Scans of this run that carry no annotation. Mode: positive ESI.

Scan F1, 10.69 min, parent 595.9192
n;peak_mz;Abundance
1;133.085;1000
2;144.076;583
3;166.089;784
4;177.110;697
5;188.105;377
6;221.138;290
7;333.188;280
8;377.213;394
9;421.235;346
10;569.311;315
11;594.383;300

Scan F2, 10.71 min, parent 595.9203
n;peak_mz;Abundance
1;133.086;1000
2;134.087;254
3;144.077;927
4;155.103;378
5;166.089;909
6;177.112;925
7;188.102;254
8;210.118;291
9;221.139;289
10;283.267;214
11;289.162;292
12;333.188;263
13;375.203;395
14;377.210;366
15;421.237;375
16;483.358;263
17;507.281;302
18;569.310;333

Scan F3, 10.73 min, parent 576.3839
n;peak_mz;Abundance
1;133.085;49
2;144.077;57
3;177.112;31
4;188.100;29
5;267.280;22
6;295.305;33
7;333.193;26
8;525.285;22
9;569.310;23
10;576.381;1000

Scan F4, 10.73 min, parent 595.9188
n;peak_mz;Abundance
1;133.086;838
2;144.074;773
3;177.112;1000
4;188.100;597
5;333.186;773
6;377.212;528

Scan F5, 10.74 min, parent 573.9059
n;peak_mz;Abundance
1;133.085;537
2;144.076;363
3;166.088;454
4;177.111;493
5;188.102;174
6;210.113;174
7;333.191;362
8;377.216;196
9;419.225;161
10;455.334;195
11;463.247;192
12;571.415;1000

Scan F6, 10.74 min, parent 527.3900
n;peak_mz;Abundance
1;311.293;45
2;313.301;36
3;527.390;1000

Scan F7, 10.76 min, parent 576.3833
n;peak_mz;Abundance
1;133.086;58
2;144.077;99
3;166.089;49
4;177.115;76
5;377.218;46
6;576.380;1000

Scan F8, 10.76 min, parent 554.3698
n;peak_mz;Abundance
1;133.086;58
2;144.076;108
3;177.111;57
4;554.369;1000

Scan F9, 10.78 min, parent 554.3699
n;peak_mz;Abundance
1;133.084;77
2;144.074;52
3;166.089;60
4;177.114;82
5;375.205;54
6;525.300;54
7;554.370;1000

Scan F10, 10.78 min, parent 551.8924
n;peak_mz;Abundance
1;133.084;1000
2;144.076;885
3;166.087;496
4;177.112;333
5;221.139;372
6;333.189;454
7;377.211;460
8;481.264;313
9;525.296;369

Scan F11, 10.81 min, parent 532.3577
n;peak_mz;Abundance
1;144.074;42
2;177.111;63
3;377.213;73
4;525.295;57
5;532.357;1000

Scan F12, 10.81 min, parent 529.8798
n;peak_mz;Abundance
1;133.086;1000
2;144.078;360
3;166.087;761
4;177.110;548
5;188.104;364
6;199.094;232
7;333.194;246
8;421.239;489
9;525.290;458
10;527.387;456

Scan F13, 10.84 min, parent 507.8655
n;peak_mz;Abundance
1;133.086;478
2;144.075;754
3;166.089;1000
4;177.113;719
5;333.184;978
6;481.269;540

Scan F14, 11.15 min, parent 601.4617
n;peak_mz;Abundance
1;601.465;1000

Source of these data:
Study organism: Homo sapiens
Instrument: maXis
Material: child mattress dust
Health: no asthma
Data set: Mattress Dust
Repository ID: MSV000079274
